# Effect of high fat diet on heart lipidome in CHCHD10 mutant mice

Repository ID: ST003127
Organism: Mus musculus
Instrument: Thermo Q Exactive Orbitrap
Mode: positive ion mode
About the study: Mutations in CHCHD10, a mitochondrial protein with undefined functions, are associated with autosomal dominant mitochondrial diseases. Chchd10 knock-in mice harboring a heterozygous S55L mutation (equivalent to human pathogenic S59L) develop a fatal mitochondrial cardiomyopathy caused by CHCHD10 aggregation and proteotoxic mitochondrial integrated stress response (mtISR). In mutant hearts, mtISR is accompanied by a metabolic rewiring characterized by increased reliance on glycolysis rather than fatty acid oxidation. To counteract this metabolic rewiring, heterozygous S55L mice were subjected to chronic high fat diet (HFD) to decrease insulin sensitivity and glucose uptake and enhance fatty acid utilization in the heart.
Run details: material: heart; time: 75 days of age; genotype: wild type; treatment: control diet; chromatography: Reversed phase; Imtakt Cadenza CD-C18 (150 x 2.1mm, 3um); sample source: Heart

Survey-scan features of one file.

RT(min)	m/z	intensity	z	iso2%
21.21	833.6056	2.6e5	-	-
21.23	833.7094	1.8e6	1	15
21.23	811.6621	1.4e6	1	-
21.23	822.6234	7.2e5	-	-
21.23	880.6776	5.2e5	1	-
21.23	932.7906	3.9e5	-	-
21.23	658.5797	3.9e5	-	-
21.23	855.6929	3.5e5	-	-
21.23	604.6026	2.7e5	-	-
21.25	784.6656	4.0e6	1	12
21.25	839.6385	1.9e6	1	26
21.25	766.6546	1.1e6	1	14
21.25	774.6369	7.5e5	1	-
21.25	698.5924	6.6e5	-	-
21.25	860.6375	5.6e5	1	48
21.25	958.8066	4.6e5	-	-
21.25	824.1664	4.3e5	-	-
21.27	908.6428	1.6e6	1	19
21.27	891.6547	8.3e5	-	-
21.27	735.5325	6.8e5	1	26
21.27	858.6360	4.8e5	1	-
21.27	743.7043	4.8e5	1	-
21.27	568.5658	4.0e5	-	-
21.29	719.5579	3.0e6	1	17
21.29	878.6998	6.5e5	1	-
21.29	704.6173	5.6e5	1	-
21.29	1026.8114	5.2e5	1	-
21.29	881.6234	4.2e5	1	55
21.29	822.6724	3.5e5	-	-
21.29	729.6891	2.7e5	-	-
21.31	690.5964	1.8e6	-	-
21.31	627.5345	1.7e6	1	-
21.31	607.4695	1.6e6	1	10
21.31	697.5756	6.2e5	-	-
21.31	287.2365	4.9e5	-	-
21.31	1160.0020	3.7e5	-	-
21.31	752.5051	3.5e5	1	-
21.33	595.5292	4.3e6	1	8
21.33	808.6198	3.7e6	1	-
21.33	1186.0168	1.5e6	1	36
21.33	912.7054	1.5e6	1	24
21.33	671.5601	1.2e6	1	-
21.33	361.2731	1.2e6	1	-
21.33	830.6024	9.4e5	1	-
21.33	832.6194	8.4e5	1	-
21.33	702.4885	7.6e5	-	-
21.33	676.5863	6.8e5	1	-
21.33	670.5352	6.5e5	-	-
21.33	569.5135	5.8e5	-	-
21.33	672.5911	4.0e5	1	-
21.33	829.6889	3.3e5	-	-
21.33	917.6624	3.0e5	-	-
21.33	676.4718	2.8e5	-	-
21.35	646.5758	1.2e6	1	15
21.35	654.6024	5.9e5	-	-
21.35	655.5653	4.8e5	1	-
21.35	675.4691	2.7e5	-	-
21.35	844.6434	2.7e5	1	-
21.37	725.3958	2.0e6	1	-
21.37	918.6952	1.3e6	1	29
21.37	895.6836	3.0e5	-	-
21.39	856.6774	1.1e6	1	19
21.39	651.5316	8.9e5	1	-
21.39	391.2838	8.5e5	-	-
21.39	798.6340	4.2e5	-	-
21.41	680.6181	8.4e5	1	19
21.41	959.8093	4.5e5	-	-
21.41	703.4898	3.5e5	-	-
21.41	984.8224	3.5e5	1	-
21.41	712.6098	3.4e5	-	-
21.41	694.6331	2.8e5	-	-
21.41	982.7854	2.7e5	-	-
21.41	705.4965	2.7e5	-	-
21.43	728.5040	1.2e6	1	-
21.43	711.5138	6.3e5	1	-
21.43	701.4850	3.5e5	-	-
21.45	598.5593	3.2e5	-	-
21.45	854.6974	3.1e5	-	-
21.47	700.5872	6.5e5	1	-
21.47	1070.3268	2.6e5	1	87
21.49	746.6072	2.6e6	1	13
21.49	810.6369	9.3e5	1	-
21.49	702.6024	3.7e5	-	-
21.51	629.5497	3.8e6	1	11
21.51	685.5163	3.2e6	1	15
21.51	647.5598	2.3e6	1	12
21.51	558.5606	1.6e6	1	-
21.51	652.6343	1.5e6	1	13
21.51	367.3202	1.4e6	1	-
21.51	740.6169	1.4e6	1	-
21.51	974.7492	1.0e6	1	23
21.51	365.3045	7.9e5	1	-
21.51	264.2681	6.5e5	-	-
21.51	692.6198	5.2e5	-	-
21.51	996.7307	4.6e5	1	-
21.51	834.6362	4.4e5	-	-
21.51	754.5194	4.3e5	1	-
21.51	772.6561	4.2e5	-	-
21.51	282.2786	2.9e5	-	-
21.53	668.5942	4.6e6	1	10
21.53	632.5374	3.8e6	1	15
21.53	695.7013	3.4e6	1	12
21.53	337.2732	3.4e6	1	-
21.53	681.6856	2.9e6	1	13
21.53	1188.1560	2.1e6	1	36
21.53	638.6171	2.0e6	1	15
21.53	746.6412	1.4e6	1	9
21.53	552.5713	9.5e5	1	-
21.53	667.6668	7.8e5	1	-
21.53	747.7323	6.8e5	1	-
21.53	578.6583	5.3e5	-	-
21.53	701.5419	5.1e5	1	-
21.53	745.5737	4.1e5	-	-
21.53	706.6331	3.8e5	1	-
21.53	1002.7516	3.1e5	1	-
21.53	847.6873	2.9e5	-	-
21.53	546.5610	2.8e5	-	-
21.55	684.5721	6.7e5	1	-
21.55	733.7166	5.1e5	1	-
21.55	867.6624	3.8e5	-	-
21.55	690.6487	3.5e5	1	-
21.57	758.6045	3.4e6	1	-
21.57	579.5354	3.8e5	1	-
21.57	600.5698	3.2e5	1	-
21.59	626.6073	6.2e5	1	-
21.59	726.6244	5.8e5	-	-
21.59	679.7061	3.9e5	-	-
21.59	561.5241	2.9e5	-	-
21.61	818.6622	4.3e6	1	37
21.61	719.5578	2.4e6	1	-
21.61	579.5878	2.1e6	1	-
21.61	841.7148	1.9e6	1	17
21.61	732.5890	1.7e6	1	-
21.61	721.7169	1.2e6	1	19
21.61	707.7017	1.1e6	1	-
21.61	735.5319	6.6e5	1	-
21.61	754.5708	4.3e5	1	-
21.61	584.5762	4.1e5	1	-
21.61	693.6855	4.0e5	1	-
21.61	697.5761	3.6e5	-	-
21.63	894.6932	2.4e6	1	-
21.63	658.5526	1.6e6	1	-
21.63	874.6522	1.5e6	1	42
21.63	678.6502	6.7e5	1	-
21.63	896.6374	5.4e5	1	-
21.63	729.6890	3.6e5	-	-
21.63	482.4050	3.5e5	-	-
21.63	841.6498	3.0e5	-	-
21.65	693.5420	4.1e6	1	-
21.65	803.6991	2.9e6	1	15
21.65	709.5157	1.3e6	1	-
21.65	664.6337	1.0e6	1	-
21.65	830.7067	8.4e5	1	-
21.65	866.6599	6.4e5	-	-
21.65	852.6854	5.8e5	-	-
21.65	774.6357	4.4e5	1	-
21.65	780.6668	4.1e5	1	-
21.65	785.6233	3.2e5	-	-
21.67	922.6588	2.1e6	1	16
21.67	798.6808	1.3e6	1	15
21.67	1026.7726	1.3e6	1	25
21.67	575.5034	7.1e5	-	-
21.67	1052.7879	4.4e5	1	-
21.67	914.6165	2.8e5	1	-
21.69	853.6540	3.3e6	1	21
21.69	838.1823	1.2e6	-	-
21.69	743.7047	6.8e5	1	-
21.69	1031.7274	4.9e5	1	-
21.69	1024.7654	4.3e5	1	-
21.69	793.6131	4.1e5	1	-
21.69	752.6391	4.1e5	1	-
21.69	938.6340	3.7e5	-	-
21.71	760.6196	1.1e6	1	-
21.71	905.6687	7.4e5	1	-
21.71	768.6282	7.3e5	1	-
21.71	784.6202	5.8e5	-	-
21.71	598.5587	5.5e5	-	-
21.71	880.1706	3.4e5	2	-
21.71	734.6007	3.1e5	-	-
21.71	779.6579	3.1e5	-	-
21.73	651.5324	5.0e5	1	-
21.73	895.6387	4.5e5	-	-
21.73	628.5525	3.7e5	-	-
21.73	760.6567	3.0e5	1	-
21.73	363.2887	2.7e5	-	-
21.75	870.6937	5.1e6	1	18
21.75	695.5579	3.9e6	1	14
21.75	711.5322	1.1e6	1	15
21.75	740.6413	5.7e5	-	-
21.75	892.6754	4.9e5	1	-
21.77	670.5763	2.6e6	1	-
21.77	385.2734	1.3e6	1	-
21.77	675.5325	9.4e5	1	-
21.77	676.5866	8.4e5	1	-
21.77	681.5423	4.4e5	-	-
21.77	1054.7860	4.2e5	1	36
21.77	674.5795	3.8e5	-	-
21.77	591.5344	3.3e5	1	-
21.77	691.5036	3.1e5	1	-
21.79	652.5873	3.2e6	1	10
